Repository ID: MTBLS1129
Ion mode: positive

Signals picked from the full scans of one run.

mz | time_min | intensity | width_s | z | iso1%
229.142 | 11.50 | 3.7e3 | 4 | - | -
129.070 | 11.50 | 3.2e3 | 1 | - | -
216.952 | 11.50 | 3.1e3 | 1 | - | -
192.940 | 11.50 | 3.0e3 | 2 | - | -
302.080 | 11.50 | 2.7e3 | 2 | - | -
464.804 | 11.50 | 2.6e3 | 3 | - | -
256.954 | 11.50 | 2.5e3 | 3 | - | -
167.548 | 11.51 | 3.0e3 | 36 | - | -
272.933 | 11.51 | 3.6e3 | 4 | - | -
126.992 | 11.53 | 3.8e3 | 2 | - | -
279.907 | 11.53 | 3.6e3 | 2 | - | -
357.076 | 11.53 | 3.1e3 | 31 | 1 | 28
266.882 | 11.53 | 3.0e3 | 4 | - | -
218.974 | 11.54 | 4.2e3 | 2 | - | -
156.041 | 11.55 | 5.8e3 | 18 | - | -
257.979 | 11.56 | 4.6e3 | 10 | - | -
146.973 | 11.57 | 3.1e3 | 3 | - | -
146.975 | 11.58 | 3.1e3 | 24 | - | -
234.943 | 11.58 | 2.3e3 | 2 | - | -
218.974 | 11.60 | 4.6e3 | 4 | - | -
257.979 | 11.61 | 5.1e3 | 3 | - | -
276.895 | 11.61 | 2.2e3 | 4 | - | -
255.006 | 11.61 | 3.0e3 | 3 | - | -
219.896 | 11.62 | 3.6e3 | 3 | - | -
260.925 | 11.62 | 3.6e3 | 7 | - | -
272.936 | 11.63 | 3.6e3 | 3 | - | -
239.969 | 11.63 | 2.6e3 | 2 | - | -
241.979 | 11.64 | 3.0e3 | 4 | - | -
236.939 | 11.65 | 6.5e3 | 18 | - | -
266.878 | 11.65 | 2.8e3 | 3 | - | -
255.010 | 11.66 | 2.9e3 | 4 | - | -
279.092 | 11.66 | 5.4e3 | 23 | - | -
219.896 | 11.67 | 3.8e3 | 11 | - | -
357.074 | 11.68 | 2.9e3 | 6 | - | -
301.077 | 11.69 | 2.4e3 | 15 | 1 | 27
229.139 | 11.70 | 2.4e3 | 11 | - | -
260.925 | 11.70 | 3.8e3 | 7 | - | -
231.904 | 11.71 | 4.4e3 | 8 | - | -
216.089 | 11.72 | 3.1e3 | 3 | - | -
239.966 | 11.73 | 3.1e3 | 10 | - | -
255.006 | 11.73 | 3.0e3 | 5 | - | -
241.979 | 11.74 | 3.0e3 | 6 | - | -
274.965 | 11.74 | 2.5e3 | 3 | - | -
357.080 | 11.75 | 3.3e3 | 5 | - | -
255.010 | 11.75 | 3.0e3 | 3 | - | -
231.907 | 11.75 | 4.6e3 | 3 | - | -
272.933 | 11.75 | 4.0e3 | 17 | - | -
216.086 | 11.75 | 3.4e3 | 6 | - | -
266.878 | 11.76 | 2.5e3 | 2 | - | -
274.961 | 11.76 | 2.6e3 | 3 | - | -
266.882 | 11.78 | 2.4e3 | 6 | - | -
279.907 | 11.78 | 3.5e3 | 4 | - | -
255.010 | 11.79 | 3.0e3 | 1 | - | -
274.965 | 11.79 | 2.8e3 | 4 | - | -
126.994 | 11.81 | 3.4e3 | 2 | - | -
231.907 | 11.81 | 4.9e3 | 6 | - | -
274.961 | 11.82 | 2.7e3 | 3 | - | -
248.900 | 11.82 | 2.5e3 | 3 | - | -
126.989 | 11.83 | 3.9e3 | 24 | - | -
257.979 | 11.83 | 5.1e3 | 4 | - | -
255.006 | 11.84 | 3.0e3 | 3 | - | -
255.010 | 11.85 | 3.0e3 | 2 | - | -
273.955 | 11.86 | 1.2e4 | 3 | - | -
272.936 | 11.87 | 3.6e3 | 2 | - | -
241.976 | 11.87 | 3.2e3 | 8 | - | -
220.023 | 11.87 | 5.2e3 | 41 | - | -
239.962 | 11.87 | 2.7e3 | 6 | 1 | 22
279.907 | 11.88 | 3.5e3 | 2 | - | -
357.076 | 11.89 | 3.3e3 | 10 | - | -
185.559 | 11.91 | 3.6e3 | 49 | - | -
307.910 | 11.91 | 2.9e3 | 3 | - | -
279.907 | 11.93 | 3.6e3 | 4 | - | -
236.942 | 11.93 | 5.1e3 | 3 | - | -
274.961 | 11.95 | 3.0e3 | 3 | - | -
273.951 | 11.96 | 1.3e4 | 10 | - | -
219.899 | 11.96 | 3.3e3 | 3 | - | -
167.552 | 11.96 | 2.7e3 | 3 | - | -
261.898 | 11.96 | 3.3e3 | 2 | - | -
241.979 | 11.97 | 3.1e3 | 3 | - | -
